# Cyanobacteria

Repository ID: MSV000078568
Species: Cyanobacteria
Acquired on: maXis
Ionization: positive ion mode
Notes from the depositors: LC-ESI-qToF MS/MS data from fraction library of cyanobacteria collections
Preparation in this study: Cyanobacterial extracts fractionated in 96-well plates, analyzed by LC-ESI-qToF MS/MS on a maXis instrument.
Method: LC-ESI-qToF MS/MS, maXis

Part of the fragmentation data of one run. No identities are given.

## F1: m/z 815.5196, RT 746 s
vs, > 60 % at m/z 815.5107.
m, 5–25 % at m/z 135.0024; 150.1283; 158.9678; 200.9479; 216.9268; 226.9485; 257.0791; 270.9778; 292.0256; 298.3002; 301.2051; 362.9232; 404.9072; 430.9093; 456.8351; 467.7353; 494.5600; 542.8184; 592.6633; 624.7657; 811.8630.

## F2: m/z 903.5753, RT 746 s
vs, > 60 % at m/z 226.9486.
s, 25–60 % at m/z 362.9205; 430.9090; 702.8701.
m, 5–25 % at m/z 106.9562; 158.9642; 265.9493; 294.9310; 311.2952; 349.9849; 396.4110; 397.4264; 494.5546; 498.8906; 533.2781; 566.8943; 598.3898; 634.8788; 770.8430; 771.8683; 838.8348; 901.5881.

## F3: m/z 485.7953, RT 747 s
vs, > 60 % at m/z 485.7884.
s, 25–60 % at m/z 482.5159; 483.2614; 483.3026.
m, 5–25 % at m/z 158.9589; 209.0323; 232.1286; 245.1017; 281.9345; 313.1661; 317.1588; 347.0792; 352.9065; 359.1291; 440.2788; 442.3002; 466.5351; 482.2616; 482.8131; 483.8063; 484.2645; 484.2944.

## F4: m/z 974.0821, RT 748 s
vs, > 60 % at m/z 466.5316.
s, 25–60 % at m/z 226.9492; 430.9115; 467.5398; 494.5643; 495.5710.
m, 5–25 % at m/z 227.9502; 359.9111; 362.9267; 468.5392; 469.5503; 477.3900; 486.1304; 496.5769; 566.8835; 634.8687; 673.8830; 702.8567; 703.8772; 770.8502; 838.8400; 839.8364.

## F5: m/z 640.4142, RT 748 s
vs, > 60 % at m/z 640.4097.
s, 25–60 % at m/z 158.9617; 226.9506; 569.3174; 571.3273.
m, 5–25 % at m/z 122.0944; 123.1568; 135.0027; 136.1095; 176.9507; 184.0985; 209.0500; 283.3137; 301.1815; 469.9404; 500.9158; 524.2699; 553.3051; 554.3151; 636.7036; 637.3099; 637.3947.

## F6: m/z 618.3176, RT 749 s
vs, > 60 % at m/z 315.0546; 521.2206; 577.2836.
s, 25–60 % at m/z 316.0565; 317.0543; 333.0652; 522.2255; 523.2217; 578.2845; 579.2829.
m, 5–25 % at m/z 191.1399; 297.0961; 299.0224; 318.0551; 334.0673; 335.0636; 336.0656; 524.2238; 562.2459; 580.2783; 615.3284.
w, ≤ 5 % at m/z 563.2481.

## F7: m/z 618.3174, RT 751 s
vs, > 60 % at m/z 315.0592; 317.0562; 521.2283; 577.2928.
s, 25–60 % at m/z 333.0687; 335.0658; 523.2277; 578.2934; 579.2913.
m, 5–25 % at m/z 108.0804; 191.1441; 226.9490; 265.9671; 297.0992; 299.0989; 316.0601; 334.0724; 336.0635; 522.2306; 524.2213; 562.2573; 580.2964.

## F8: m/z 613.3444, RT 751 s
vs, > 60 % at m/z 613.3467.
s, 25–60 % at m/z 521.2294; 577.2891.
m, 5–25 % at m/z 107.0730; 108.0814; 135.0020; 136.1143; 156.9887; 216.9356; 226.9515; 254.1424; 283.3188; 289.0408; 312.3362; 315.0593; 333.0681; 362.9261; 478.8689; 479.2489; 505.1982; 569.4847; 611.3580.

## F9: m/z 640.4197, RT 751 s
vs, > 60 % at m/z 640.4161.
s, 25–60 % at m/z 136.1102; 226.9537; 570.3417.
m, 5–25 % at m/z 122.0973; 130.1574; 137.1123; 158.9682; 186.0909; 281.2069; 281.9384; 318.2133; 333.9616; 430.9182; 432.9197; 505.1669; 558.1707; 566.8991; 569.3156; 570.3250; 571.5195; 607.4147.
